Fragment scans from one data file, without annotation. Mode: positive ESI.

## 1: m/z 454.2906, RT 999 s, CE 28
m/z: 454.2903,436.2797,365.2428,225.1228,255.1333,207.1123,327.1906,309.1801,227.1384,197.1279,377.2427,347.2321,281.1852,135.1165,291.1696,113.0706,395.2532,123.1165,331.2371,349.2478,319.2372,359.2321,81.0697,107.0853,243.1333,181.1331,109.1009,329.2215
Int.: 100.0,26.0,23.7,11.6,9.3,9.1,8.0,7.9,7.8,7.3,6.8,6.7,5.0,4.8,4.7,4.5,4.4,4.3,4.0,3.9,3.6,3.4,2.8,2.7,2.6,2.5,2.5,2.4

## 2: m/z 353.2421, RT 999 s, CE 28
m/z: 227.1383,113.0706,75.0258,73.0466,133.0644,312.3153,330.3258,335.2316,59.0310,353.2428,74.0462
Int.: 100.0,79.2,19.4,15.2,14.3,14.1,11.6,8.5,7.1,6.2,4.1

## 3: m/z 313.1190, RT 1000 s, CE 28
m/z: 313.1188,295.1257,277.1152,105.0445,95.0853,249.1203,109.1009,137.0958,124.0366,67.0541,197.1280,154.1223,252.1200,126.0522,257.1090
Int.: 100.0,19.4,10.3,5.6,4.7,3.3,2.8,2.4,1.7,1.6,1.5,1.4,1.3,1.3,1.1

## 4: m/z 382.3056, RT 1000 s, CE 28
m/z: 133.1008,74.0962,277.1426,201.1268,231.1373,323.2683,75.0258,95.0489,382.3083,290.1741,211.1434,197.1279,364.2306,81.0696,104.1067,109.1008,142.1742,95.0853,264.2313,149.1320,91.0540,157.1007,60.0442,205.1943,213.1270
Int.: 100.0,69.1,48.9,35.2,32.2,22.8,20.0,16.5,13.5,12.7,12.2,10.7,9.8,9.7,9.4,9.2,8.8,8.8,8.6,8.5,8.5,8.4,8.1,7.9,7.7

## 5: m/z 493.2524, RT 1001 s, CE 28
m/z: 493.2510,437.2253,264.1562,197.1276,475.2442,215.1380
Int.: 100.0,5.5,3.7,2.3,1.9,1.8

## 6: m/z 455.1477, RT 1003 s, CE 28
m/z: 160.0422,278.1015,217.0635,455.1472,335.1050,325.1750,220.0421,279.1696,85.0646,114.0369,307.1645,67.0541,113.0594,437.1368,91.0540,74.0962,297.1802,176.0701,103.0387,116.0703
Int.: 100.0,48.0,35.2,33.3,25.2,22.5,18.8,16.9,16.0,14.7,11.8,9.9,9.8,6.5,6.4,6.3,6.0,5.6,4.5,4.4

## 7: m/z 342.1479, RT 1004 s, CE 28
m/z: 287.1052,56.0493,301.0726,74.0962,342.1473,257.0463,296.0702,197.1279,314.0807,269.0946,183.0097,239.0358,134.0266,201.0203,75.0259,279.1219,275.0568,88.0213,269.1852,215.1383,91.0540
Int.: 100.0,85.4,66.7,57.5,56.7,34.8,29.6,23.5,15.6,13.9,13.3,8.1,7.2,5.2,5.0,5.0,4.8,4.6,4.4,4.3,4.3

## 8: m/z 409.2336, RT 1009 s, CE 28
m/z: 409.2313,337.1723,225.1227,363.2270,207.1122,197.1279,131.0852,391.2220,279.1696,149.0957,391.1800,253.1540,345.2165,74.0962,227.1384,325.1750,243.1332,307.1644,113.0706,121.1009,215.1384,373.2114,123.0801,297.1801,93.0696,179.1174,281.1488,100.0754
Int.: 100.0,68.9,50.0,34.4,32.1,24.9,22.1,20.4,19.7,18.3,17.6,14.2,10.8,10.2,9.8,9.5,9.1,9.0,8.2,8.2,7.7,7.5,7.5,7.4,6.0,5.8,5.5,4.9

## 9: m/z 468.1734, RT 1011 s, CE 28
m/z: 268.1648,184.0728,240.1700,197.1279
Int.: 100.0,17.2,9.7,7.3

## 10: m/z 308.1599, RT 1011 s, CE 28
m/z: 179.0480,76.0213,162.0215,290.1854,197.1279,84.0442,233.0584,116.0162,249.1478,130.0495,144.0110,179.1174,58.9948,164.1065,308.1585,231.1373,142.0317,74.0962,94.0285,262.1146,213.1268
Int.: 100.0,99.2,83.6,70.0,48.2,39.2,36.2,36.0,23.4,22.7,21.3,20.7,19.6,17.6,17.0,16.8,15.9,15.0,12.9,11.4,10.7

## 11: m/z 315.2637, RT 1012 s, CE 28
m/z: 74.0962,227.1384,279.1695,297.1799,113.0707,100.0754,109.1009,254.1743,67.0541
Int.: 100.0,22.4,18.5,6.9,5.7,4.6,4.3,4.3,4.1

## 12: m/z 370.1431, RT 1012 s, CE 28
m/z: 370.1423,197.1279,215.1385,311.1957,342.1474,128.0161,56.0493,179.1174,109.1009,74.0962,287.1053,326.1524,324.1368,271.1104,73.0105,227.1384,95.0853,293.1852
Int.: 100.0,22.9,10.0,7.7,3.7,3.6,2.7,2.4,2.1,2.0,2.0,1.7,1.7,1.6,1.3,1.1,1.1,1.1
